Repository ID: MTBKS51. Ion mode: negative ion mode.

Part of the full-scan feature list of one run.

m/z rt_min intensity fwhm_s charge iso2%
225.112 5.66 4.6e1 4 - -
225.116 5.67 4.7e1 4 - -
543.176 5.70 5.3e1 4 - -
691.101 5.73 1.0e2 6 - -
591.168 5.74 1.9e3 6 1 8
736.093 5.74 2.1e2 7 - -
367.108 5.74 9.0e1 6 - -
223.066 5.75 9.8e1 6 - -
807.318 5.77 6.9e1 6 1 -
737.096 5.77 6.7e1 4 1 -
851.336 5.93 1.6e2 4 1 -
519.323 5.94 6.0e1 3 1 -
835.342 5.98 2.0e2 7 1 -
476.087 5.99 4.3e3 6 - -
477.104 5.99 1.5e3 6 - -
478.104 5.99 1.4e3 7 - -
575.025 5.99 2.5e2 7 1 21
547.036 6.00 5.6e1 5 - -
953.244 6.00 5.4e1 6 - -
1006.139 6.00 4.8e1 3 1 -
479.114 6.00 2.5e2 7 - -
480.110 6.00 1.2e2 6 - -
495.106 6.00 5.5e1 8 - -
529.020 6.00 5.0e1 5 - -
492.101 6.01 1.3e3 9 1 -
591.018 6.01 5.5e1 3 - -
494.105 6.05 2.4e2 9 - -
592.177 6.05 1.3e2 20 - -
591.026 6.05 6.1e1 8 - -
116.929 6.06 7.7e1 116 - -
621.279 6.15 6.0e1 3 - -
591.172 6.17 3.6e2 24 - -
821.333 6.20 9.2e1 6 1 16
519.313 6.27 5.8e1 11 - -
640.106 6.35 6.4e1 8 - -
641.113 6.37 4.9e1 5 - -
444.135 6.77 6.5e1 8 - -
242.179 7.31 4.7e1 4 - -
562.105 7.99 4.7e1 12 - -
530.092 8.96 2.1e2 8 - -
115.921 9.10 5.4e1 35 - -
236.108 9.11 8.3e1 9 - -
530.093 9.17 8.7e1 11 1 -
530.090 9.30 7.6e1 8 1 -
265.149 11.34 6.5e1 6 - -
265.153 11.66 4.7e1 4 - -
100.933 11.81 4.7e1 86 - -
265.150 11.90 5.2e1 14 - -
100.932 12.30 5.3e1 30 - -
311.169 12.65 4.6e1 15 - -
100.932 12.83 5.4e1 38 - -
311.171 12.93 5.0e1 22 - -
485.281 12.96 4.6e1 6 - -
485.285 13.07 5.6e1 13 - -
485.282 13.26 4.9e1 7 1 -
485.282 13.46 5.5e1 8 - -
117.929 13.64 4.7e1 58 - -
485.284 13.72 5.4e1 9 - -
485.280 14.30 4.8e1 8 - -
199.855 14.53 4.8e1 15 - -
405.269 14.62 5.1e1 21 - -
405.274 14.63 5.4e1 10 - -
144.923 14.71 4.7e1 9 - -
134.894 14.79 5.7e1 7 - -
144.923 14.87 5.2e1 7 - -
200.859 15.05 5.3e1 8 - -
144.924 15.08 7.0e1 61 - -
200.857 15.13 6.1e1 3 - -
405.269 15.22 1.2e2 31 - -
125.929 15.22 6.5e1 12 - -
395.263 15.24 7.2e1 8 - -
125.930 15.25 6.8e1 36 - -
692.553 15.25 4.6e1 4 - -
691.534 15.31 4.8e1 3 - -
691.542 15.35 5.5e1 5 - -
200.858 15.40 9.0e1 14 - -
216.856 15.41 5.7e1 23 - -
116.924 15.43 4.1e2 113 - -
199.853 15.46 1.2e2 94 - -
113.927 15.51 4.8e1 18 - -
405.271 15.52 1.4e2 24 - -
216.853 15.52 4.9e1 4 - -
216.859 15.55 4.6e1 4 - -
134.896 15.61 8.2e1 95 - -
125.929 15.61 5.8e1 15 - -
114.936 15.64 4.6e1 32 - -
691.543 15.67 7.0e1 7 - -
117.927 15.68 1.0e2 91 - -
959.589 15.70 5.5e1 10 - -
216.856 15.81 5.5e1 13 - -
959.604 15.82 5.3e1 6 - -
355.161 15.83 6.1e1 4 1 -
405.271 15.91 1.4e2 56 1 -
467.319 15.98 1.0e2 6 1 -
100.932 16.02 2.5e2 170 - -
113.928 16.18 5.5e1 41 - -
115.916 16.28 4.7e2 176 - -
684.512 16.28 1.4e2 13 - -
685.524 16.30 4.7e1 5 - -
101.933 16.31 5.7e1 134 - -
685.508 16.31 5.6e1 7 - -
645.535 16.31 5.2e1 5 - -
200.858 16.35 1.6e2 66 - -
201.858 16.36 5.2e1 11 - -
572.434 16.38 3.1e2 15 1 -
113.927 16.41 5.4e1 11 - -
495.317 16.46 1.5e2 6 - -
684.518 16.47 4.7e1 13 - -
613.460 16.49 4.8e1 5 - -
645.543 16.54 5.8e1 6 - -
451.321 16.58 1.0e3 5 1 7
681.524 16.62 4.6e1 7 - -
467.349 16.63 7.8e1 7 - -
200.859 16.68 1.5e2 42 - -
693.554 16.73 5.5e1 4 - -
136.893 16.74 5.0e1 14 - -
117.926 16.77 5.3e1 10 - -
697.516 16.84 4.6e1 8 - -
437.345 16.90 4.6e2 4 1 -
136.895 16.91 6.1e1 9 - -
465.340 16.95 4.6e1 7 - -
495.345 17.03 8.3e1 6 1 -
112.986 17.04 1.4e2 96 - -
681.513 17.05 5.1e1 6 - -
465.334 17.06 1.7e3 4 1 8
199.853 17.06 8.7e1 18 - -
699.503 17.06 6.4e1 5 - -
117.924 17.06 5.5e1 16 - -
234.822 17.06 5.5e1 16 - -
199.851 17.07 8.7e1 5 - -
452.413 17.07 5.0e1 4 - -
218.827 17.07 5.0e1 7 - -
479.321 17.08 2.5e2 4 1 -
697.518 17.08 8.3e1 5 1 58
113.927 17.09 5.4e1 68 - -
683.511 17.12 5.8e1 3 - -
117.926 17.14 5.7e1 7 - -
481.335 17.17 2.7e2 8 - -
451.358 17.19 6.5e2 3 1 -
482.339 17.19 9.1e1 11 - -
144.925 17.19 5.4e1 50 - -
527.448 17.23 5.3e1 10 - -
669.527 17.25 2.7e2 7 1 13
479.353 17.26 1.5e2 4 1 -
683.513 17.27 5.2e1 7 1 -
136.893 17.28 9.2e1 49 - -
406.272 17.28 4.8e1 9 - -
117.925 17.29 5.4e1 19 - -
692.542 17.34 2.0e2 62 - -
405.270 17.36 1.8e2 63 - -
683.510 17.39 6.5e1 6 1 -
697.520 17.39 1.0e2 7 1 -
406.278 17.40 5.0e1 3 - -
645.536 17.43 1.2e2 32 - -
481.337 17.45 6.1e1 4 - -
681.514 17.45 8.3e1 19 - -
467.317 17.45 5.1e1 8 - -
683.505 17.48 6.6e1 5 - -
199.851 17.48 6.2e1 5 - -
691.539 17.49 3.7e2 70 - -
646.538 17.49 6.5e1 60 - -
234.822 17.49 4.7e1 13 - -
200.856 17.51 9.4e1 8 - -
134.894 17.53 2.2e2 59 - -
465.361 17.53 1.7e2 2 - -
199.855 17.54 5.6e1 3 - -
693.541 17.55 8.5e1 57 - -
481.334 17.56 5.4e1 16 - -
669.495 17.57 2.2e2 5 1 -
199.851 17.59 5.2e1 5 - -
225.799 17.59 4.7e1 5 - -
132.870 17.60 5.8e1 11 - -
123.904 17.61 8.9e1 7 - -
214.835 17.61 7.5e1 6 - -
223.801 17.61 7.4e1 5 - -
125.902 17.61 7.0e1 7 - -
134.865 17.61 6.5e1 9 - -
405.270 17.63 2.3e2 15 1 10
681.519 17.67 6.4e1 8 - -
697.487 17.69 4.3e2 6 1 19
465.340 17.72 7.1e1 7 - -
613.433 17.75 5.4e1 6 - -
117.923 17.75 4.6e1 11 - -
199.853 17.76 4.9e1 11 - -
646.538 17.77 7.3e1 3 - -
693.547 17.78 9.2e1 10 - -
200.855 17.78 5.3e1 5 - -
683.509 17.78 5.9e1 11 - -
406.273 17.78 4.6e1 6 - -
681.519 17.79 6.0e1 3 - -
417.798 17.81 7.5e1 4 - -
190.891 17.82 8.6e2 2 - -
336.798 17.82 5.0e2 3 - -
148.902 17.82 2.0e2 2 - -
316.909 17.82 8.7e1 4 - -
180.863 17.83 5.1e2 2 - -
136.872 17.83 3.7e2 2 - -
134.874 17.83 3.5e2 2 - -
689.616 17.83 1.5e2 2 - -
184.861 17.83 1.4e2 3 - -
